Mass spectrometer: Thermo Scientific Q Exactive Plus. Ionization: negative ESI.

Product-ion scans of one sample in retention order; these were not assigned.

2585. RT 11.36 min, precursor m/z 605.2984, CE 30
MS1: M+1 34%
#m/z|INTENSITY
303.1350|1000
259.1449|350
605.2984|266
67.9923|213
136.0770|151
243.1138|137
216.1392|98
231.1138|94
271.1454|79
304.1392|64
148.0768|55
243.1505|39
287.1397|38
126.0960|28
224.0007|26
90.9953|23

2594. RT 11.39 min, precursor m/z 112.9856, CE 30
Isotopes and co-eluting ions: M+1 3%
#m/z|INTENSITY
68.2492|1000
97.4424|408
97.4364|382
53.4898|185
74.6452|173
87.4942|164

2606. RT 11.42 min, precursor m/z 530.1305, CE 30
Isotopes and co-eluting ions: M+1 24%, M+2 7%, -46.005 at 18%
#m/z|INTENSITY
84.0090|1000
96.9599|437
61.9882|303
67.9625|286
67.9667|238
415.7938|82
64.0794|67

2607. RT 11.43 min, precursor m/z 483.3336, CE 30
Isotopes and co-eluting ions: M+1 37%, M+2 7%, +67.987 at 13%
#m/z|INTENSITY
404.2426|1000
74.0248|713
421.1338|429
79.9575|354
255.2325|333
96.9600|288
424.3185|262
357.8569|237
392.8013|236
336.7387|229
294.1801|208
75.9209|194
50.9288|184

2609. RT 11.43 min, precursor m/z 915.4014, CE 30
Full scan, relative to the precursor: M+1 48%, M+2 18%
#m/z|INTENSITY
469.2265|1000
96.9600|376
470.2302|142
772.6218|13

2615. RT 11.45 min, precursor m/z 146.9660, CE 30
#m/z|INTENSITY
61.9883|1000
102.9487|178
87.9251|74
123.9463|38
58.9587|27
90.9331|22
103.9197|19
53.9208|16

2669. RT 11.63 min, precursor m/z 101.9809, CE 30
#m/z|INTENSITY
50.9920|1000
74.0613|979
93.0979|973
98.8580|949
58.8958|924
74.0146|890
51.9835|873
82.0893|869
75.0790|858
87.0336|855
68.9811|833

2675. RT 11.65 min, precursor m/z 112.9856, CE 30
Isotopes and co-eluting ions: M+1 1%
#m/z|INTENSITY
73.3269|1000
84.6491|961

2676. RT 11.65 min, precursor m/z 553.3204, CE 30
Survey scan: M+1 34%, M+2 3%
#m/z|INTENSITY
553.3210|1000
96.9599|53
67.9376|21
67.9417|7

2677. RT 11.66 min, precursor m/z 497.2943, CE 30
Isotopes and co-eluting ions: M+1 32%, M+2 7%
#m/z|INTENSITY
497.2939|1000
96.9600|851
74.0840|14
109.9824|13

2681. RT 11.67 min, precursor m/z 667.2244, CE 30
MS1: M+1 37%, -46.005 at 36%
#m/z|INTENSITY
368.0640|1000
102.8884|926
288.3243|825
323.8589|808

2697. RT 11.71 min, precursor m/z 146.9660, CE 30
#m/z|INTENSITY
61.9884|1000
102.9487|245
87.9252|104
123.9464|47
58.9589|43
90.9335|26
105.9358|16
146.9669|15
103.9201|13
58.0002|13
51.0544|13

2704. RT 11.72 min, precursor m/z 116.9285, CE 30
#m/z|INTENSITY
67.9446|1000
97.4400|662
95.4674|137
90.5919|132
96.0737|131
77.4207|127
89.3358|117

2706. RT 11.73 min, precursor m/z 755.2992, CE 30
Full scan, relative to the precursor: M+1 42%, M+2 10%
#m/z|INTENSITY
121.0293|1000
391.8421|591
308.0273|569
271.7707|563
352.6818|540

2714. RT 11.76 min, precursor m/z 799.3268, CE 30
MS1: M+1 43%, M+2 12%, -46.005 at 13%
#m/z|INTENSITY
67.8938|1000
121.0298|476
743.2044|175
206.8351|147
117.8605|143
96.9143|127
324.1617|127

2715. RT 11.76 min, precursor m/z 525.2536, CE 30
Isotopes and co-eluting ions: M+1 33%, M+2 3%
#m/z|INTENSITY
525.2504|1000
96.9600|372
73.0296|80
67.8908|75
68.0057|33
68.0089|29
67.8861|28
445.2912|25
98.9554|19
68.0026|16
497.2572|15
67.8955|15
352.0856|15
68.0122|14
79.8926|14
211.9678|12

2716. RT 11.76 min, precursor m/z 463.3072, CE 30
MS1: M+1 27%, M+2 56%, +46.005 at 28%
#m/z|INTENSITY
463.3103|1000
73.0295|761
389.2690|112
96.9600|93
419.2834|54
371.2618|40
163.0770|25
120.0819|20

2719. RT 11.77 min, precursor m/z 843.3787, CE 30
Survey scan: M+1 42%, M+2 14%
#m/z|INTENSITY
121.0293|1000
555.6643|860
293.0431|606
337.9230|601
122.0332|550
58.9152|486

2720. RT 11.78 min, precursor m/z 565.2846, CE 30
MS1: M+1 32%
#m/z|INTENSITY
565.2847|1000
61.9884|15
193.1612|15
395.9845|13
441.4612|12
97.0790|11
276.8278|11
190.0783|10
57.9869|10
56.0753|10

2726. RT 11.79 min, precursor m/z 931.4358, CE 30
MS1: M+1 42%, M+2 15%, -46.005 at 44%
#m/z|INTENSITY
121.0293|1000
577.7842|623
532.3123|545
672.4991|540
542.6924|525
236.2298|515

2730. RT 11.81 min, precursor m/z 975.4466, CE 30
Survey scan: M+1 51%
#m/z|INTENSITY
546.6312|1000
165.9680|791
244.0101|774

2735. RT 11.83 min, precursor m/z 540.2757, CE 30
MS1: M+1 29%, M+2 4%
#m/z|INTENSITY
67.8938|1000
353.1911|327
319.2012|206
96.9600|176
379.1737|162
504.6722|155
366.7498|144
424.7424|140
377.2046|139
401.9137|139
508.8831|136
238.8622|126
387.7134|126
129.0511|117
56.9053|111

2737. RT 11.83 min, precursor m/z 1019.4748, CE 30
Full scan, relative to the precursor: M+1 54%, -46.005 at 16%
#m/z|INTENSITY
772.1843|1000
386.1386|821
216.8103|804
282.2098|800
110.8500|736

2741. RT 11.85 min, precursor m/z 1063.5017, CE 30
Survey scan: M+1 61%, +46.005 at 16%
#m/z|INTENSITY
329.3811|1000
845.7159|958
254.1109|938
350.8311|882
464.9803|844
216.8370|837

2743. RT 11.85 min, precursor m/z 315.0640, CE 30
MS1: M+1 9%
#m/z|INTENSITY
215.0326|1000
195.0261|849
235.0387|837
275.0511|579
151.0363|572
255.0446|506
175.0198|445
68.0040|263
315.0636|216
131.0302|187
147.0255|95
171.0431|73
295.0585|62
167.0312|59
165.0361|50
155.0143|45
96.9594|40
202.9391|37
101.9396|36
58.9516|32
179.8745|32

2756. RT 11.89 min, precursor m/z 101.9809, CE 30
#m/z|INTENSITY
56.7009|1000
63.5638|674
74.0978|658

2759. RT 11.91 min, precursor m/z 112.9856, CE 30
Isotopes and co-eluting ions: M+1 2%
#m/z|INTENSITY
68.1447|1000
97.4422|443
68.1407|411
97.4359|402
72.1190|206
78.5425|200

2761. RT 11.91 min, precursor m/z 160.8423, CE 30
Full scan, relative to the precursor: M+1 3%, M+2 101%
#m/z|INTENSITY
160.8421|1000
73.0294|73
94.7873|33
128.6754|31
154.4099|28
52.8109|26
75.5217|25

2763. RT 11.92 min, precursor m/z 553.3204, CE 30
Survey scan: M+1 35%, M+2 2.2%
#m/z|INTENSITY
553.3222|1000
96.9600|21
79.9573|19
162.0236|12
410.1994|9
64.8895|6

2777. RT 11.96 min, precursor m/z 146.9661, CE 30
#m/z|INTENSITY
61.9884|1000
102.9488|206
87.9253|92
123.9465|43
58.9590|33
56.9959|13
103.9201|13
123.9376|10

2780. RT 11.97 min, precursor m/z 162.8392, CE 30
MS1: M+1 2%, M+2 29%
#m/z|INTENSITY
162.8392|1000
120.3884|16
100.6293|16
61.9883|15
66.5281|15

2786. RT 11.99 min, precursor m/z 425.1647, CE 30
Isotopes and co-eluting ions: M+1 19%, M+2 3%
#m/z|INTENSITY
425.1624|1000
79.9573|460
163.0764|190
61.9883|145
96.9600|141
301.2157|50
243.0334|41
345.2051|31
381.2991|25
421.4374|24
80.9649|20
92.9285|16

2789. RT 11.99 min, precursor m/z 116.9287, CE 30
#m/z|INTENSITY
70.4237|1000
97.4390|792
110.0573|649

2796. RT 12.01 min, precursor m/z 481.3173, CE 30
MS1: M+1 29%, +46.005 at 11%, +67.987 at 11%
#m/z|INTENSITY
481.3240|1000
67.9159|220
96.9601|83
451.3048|70
152.9966|45
437.2909|43
419.2790|34
78.9585|33
435.3158|33
387.2943|32
463.2723|30
287.9519|28
341.0738|25
258.1087|25

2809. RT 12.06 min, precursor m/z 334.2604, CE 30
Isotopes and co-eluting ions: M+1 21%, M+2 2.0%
#m/z|INTENSITY
68.2755|1000
97.4420|286
97.4369|237
79.1504|187
238.5677|186
162.4064|178
144.2331|176

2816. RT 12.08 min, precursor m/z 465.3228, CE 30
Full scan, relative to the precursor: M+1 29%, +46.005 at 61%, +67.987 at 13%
#m/z|INTENSITY
96.9601|1000
73.0295|830
347.2607|105
67.9994|86
329.2476|62
421.2966|54
99.0454|42
327.2351|40
401.3061|24
391.2489|22
67.9955|22
59.0137|16
339.3527|14
68.9622|14
135.0826|13
91.9373|13
60.8853|12

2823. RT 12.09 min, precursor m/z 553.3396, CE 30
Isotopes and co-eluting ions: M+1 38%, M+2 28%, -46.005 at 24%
#m/z|INTENSITY
553.3438|1000
67.9004|202
67.8963|161
79.9574|155
96.9599|142
177.0921|65
59.0140|60
507.3412|51
456.4483|51
142.0558|44
141.9953|43
130.8310|39

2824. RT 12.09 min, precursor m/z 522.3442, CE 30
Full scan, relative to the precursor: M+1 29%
#m/z|INTENSITY
84.0091|1000
96.9602|72
437.3359|35
165.1700|33
229.8992|30
253.2032|27
266.7731|27
347.3774|26

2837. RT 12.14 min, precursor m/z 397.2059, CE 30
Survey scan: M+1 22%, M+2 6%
#m/z|INTENSITY
397.2077|1000
96.9601|350
353.2703|131
67.9883|30
67.9924|15
101.0246|14
129.0924|13
379.2508|12
115.0768|11
211.1709|11
167.1449|9
353.3104|9
335.2627|8
354.2726|8
274.1044|7
269.2152|7
376.0341|7
111.0892|6
350.6794|6
89.9573|6

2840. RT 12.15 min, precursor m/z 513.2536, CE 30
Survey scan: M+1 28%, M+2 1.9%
#m/z|INTENSITY
513.2466|1000
79.9574|540
433.2957|231
163.0764|151
96.9600|127
57.0307|61
243.0334|54
80.9652|40
150.0687|25
69.0580|22
434.3014|19
57.0277|18
57.0343|14
269.2140|13
71.0139|9
215.0122|9
510.7669|9
243.0557|9

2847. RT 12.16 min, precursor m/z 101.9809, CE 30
#m/z|INTENSITY
70.6304|1000
53.5347|958
71.6714|861
79.3531|846
57.5877|821
69.8758|816
61.0777|793
59.0449|766

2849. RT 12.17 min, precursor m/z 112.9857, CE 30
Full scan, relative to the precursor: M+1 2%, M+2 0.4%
#m/z|INTENSITY
60.4242|1000
56.4473|952
56.5802|933
72.0883|927

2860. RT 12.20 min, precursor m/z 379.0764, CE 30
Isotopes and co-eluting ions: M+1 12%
#m/z|INTENSITY
219.0263|1000
259.0386|760
279.0448|624
239.0328|560
299.0513|559
319.0572|449
199.0200|283
379.0762|244
339.0639|206
175.0364|179
195.0417|153
171.0251|99
359.0711|92
191.0314|86
291.2342|56
179.0314|49
220.0303|44
239.0096|43
260.0415|37
155.0305|34
211.0369|34
215.0487|34

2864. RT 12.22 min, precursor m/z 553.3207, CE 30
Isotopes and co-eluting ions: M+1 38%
#m/z|INTENSITY
553.3228|1000
525.3261|239
96.9598|108
507.2070|104
116.9286|93
68.0576|84
180.8905|55
461.2041|33
526.3318|32
479.2112|29
509.1597|27
115.9202|21
68.0537|21
462.2103|18
233.9594|17
79.9575|17
136.8780|14
61.9884|13

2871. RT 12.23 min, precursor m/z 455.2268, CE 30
#m/z|INTENSITY
455.2328|1000
98.9559|405
96.9601|338
409.2867|97
98.9641|70
97.9594|17
407.2807|9
408.2829|8

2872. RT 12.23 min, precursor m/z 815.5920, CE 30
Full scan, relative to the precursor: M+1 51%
#m/z|INTENSITY
407.2803|1000
408.2838|150
815.5902|56

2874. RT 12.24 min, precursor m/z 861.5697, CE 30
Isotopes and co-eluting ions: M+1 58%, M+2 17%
#m/z|INTENSITY
453.2317|1000
96.9601|292
454.2355|180
67.9493|40

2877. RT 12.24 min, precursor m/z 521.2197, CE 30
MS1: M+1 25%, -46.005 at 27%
#m/z|INTENSITY
475.2140|1000
96.9600|556
453.2317|532
67.9919|227
476.2210|107
454.2325|61
79.9578|40
161.0613|38
177.0918|38
90.0194|36
83.0502|36
246.9326|36
57.9301|35
454.9698|34
228.7985|31
210.8846|31
55.9178|30
257.2890|29

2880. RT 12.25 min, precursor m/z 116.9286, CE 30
#m/z|INTENSITY
97.4371|1000
66.7836|212
73.7232|205
55.9790|189
80.2423|177
59.7452|174

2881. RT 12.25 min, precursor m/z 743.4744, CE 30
#m/z|INTENSITY
335.1851|1000
177.0919|872
157.0869|666
162.0692|488
154.0825|406
176.8337|398

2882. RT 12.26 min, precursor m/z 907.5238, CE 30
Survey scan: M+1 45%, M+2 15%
#m/z|INTENSITY
453.2319|1000
96.9601|269
454.2331|162
636.0240|41
643.3860|39
98.8888|30

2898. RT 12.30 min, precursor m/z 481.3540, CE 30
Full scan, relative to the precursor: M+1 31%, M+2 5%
#m/z|INTENSITY
481.3605|1000
152.9964|207
96.9599|155
78.9591|108
389.9538|69
52.0699|60
104.0756|57

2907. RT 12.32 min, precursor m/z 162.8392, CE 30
#m/z|INTENSITY
162.8390|1000
70.0196|59
70.0232|39
61.9883|38
119.8372|38
102.9406|37

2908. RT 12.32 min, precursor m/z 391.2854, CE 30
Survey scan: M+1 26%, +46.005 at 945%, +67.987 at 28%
#m/z|INTENSITY
391.2853|1000
391.3919|6
391.1783|6
391.2029|5

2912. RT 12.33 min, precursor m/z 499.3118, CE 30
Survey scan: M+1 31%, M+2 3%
#m/z|INTENSITY
499.3070|1000
96.9600|165
98.9558|90
61.9883|21
98.9638|15
493.4243|6
68.0878|5
441.0113|5

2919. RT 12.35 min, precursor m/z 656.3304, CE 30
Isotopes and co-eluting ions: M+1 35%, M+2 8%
#m/z|INTENSITY
61.9884|1000
593.3351|135
257.1662|41
259.1814|35
594.3359|23
134.0979|23
124.0770|21
120.0820|20
468.2522|15
424.2627|15
289.1567|14
291.1718|12
571.0888|10

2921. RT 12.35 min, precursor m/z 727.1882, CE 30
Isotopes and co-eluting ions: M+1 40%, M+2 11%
#m/z|INTENSITY
59.0689|1000
476.9839|962
228.1251|947
251.7810|870
168.0976|864
158.1468|859
230.7572|829
51.9777|805
148.9224|716

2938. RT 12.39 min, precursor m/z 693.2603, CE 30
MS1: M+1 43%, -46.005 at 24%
#m/z|INTENSITY
647.2520|1000
693.2589|687
345.0898|545
343.0755|405
478.1800|376
115.9208|329
121.0294|250
605.0396|239
142.9447|226
517.0210|197
561.0129|183
603.0255|176
522.1679|156
649.0391|155
165.0189|143
434.1936|130
542.2064|123
650.0536|122
344.0780|119
471.2931|116
139.1851|113
433.8047|112

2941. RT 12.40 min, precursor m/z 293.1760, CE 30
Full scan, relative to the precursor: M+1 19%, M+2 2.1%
#m/z|INTENSITY
221.1547|1000
236.1054|979
220.1469|389
293.1768|306
71.0139|87
237.1089|59
222.1581|50
192.1152|38
96.9596|13
207.1388|11
218.0945|10

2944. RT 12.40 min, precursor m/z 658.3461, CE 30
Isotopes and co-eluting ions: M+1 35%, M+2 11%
#m/z|INTENSITY
61.9884|1000
595.3498|155
259.1809|99
134.0979|46
596.3544|27
291.1723|27
514.9497|14
158.1730|14
124.0774|14
120.0820|13
238.2359|12
251.8715|11
233.7859|11
272.9247|11
73.9250|11

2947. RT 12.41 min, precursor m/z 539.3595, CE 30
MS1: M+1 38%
#m/z|INTENSITY
539.3647|1000
521.3463|140
59.9313|66
96.9601|59
503.3396|44
121.8518|38
182.2310|38
273.1678|35
61.9884|32
145.0497|31

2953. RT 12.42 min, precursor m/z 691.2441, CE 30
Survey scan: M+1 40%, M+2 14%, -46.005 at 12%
#m/z|INTENSITY
645.2383|1000
343.0754|895
691.2416|630
476.1641|389
425.0798|269
520.1544|242
432.1747|214
646.2439|150
351.0806|98
477.1672|84
321.1978|58
210.7861|58
228.9299|56
97.8666|54

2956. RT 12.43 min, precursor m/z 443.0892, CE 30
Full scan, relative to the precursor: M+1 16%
#m/z|INTENSITY
323.0513|1000
243.0264|922
263.0324|787
443.0887|761
283.0389|670
303.0452|598
343.0576|562
363.0642|399
383.0702|346
219.0427|274
199.0367|175
223.0197|127
215.0307|120
403.0759|106
239.0491|99
423.0815|99
324.0540|65
233.0422|62
235.0378|53
195.0257|50
264.0371|49
187.0363|47
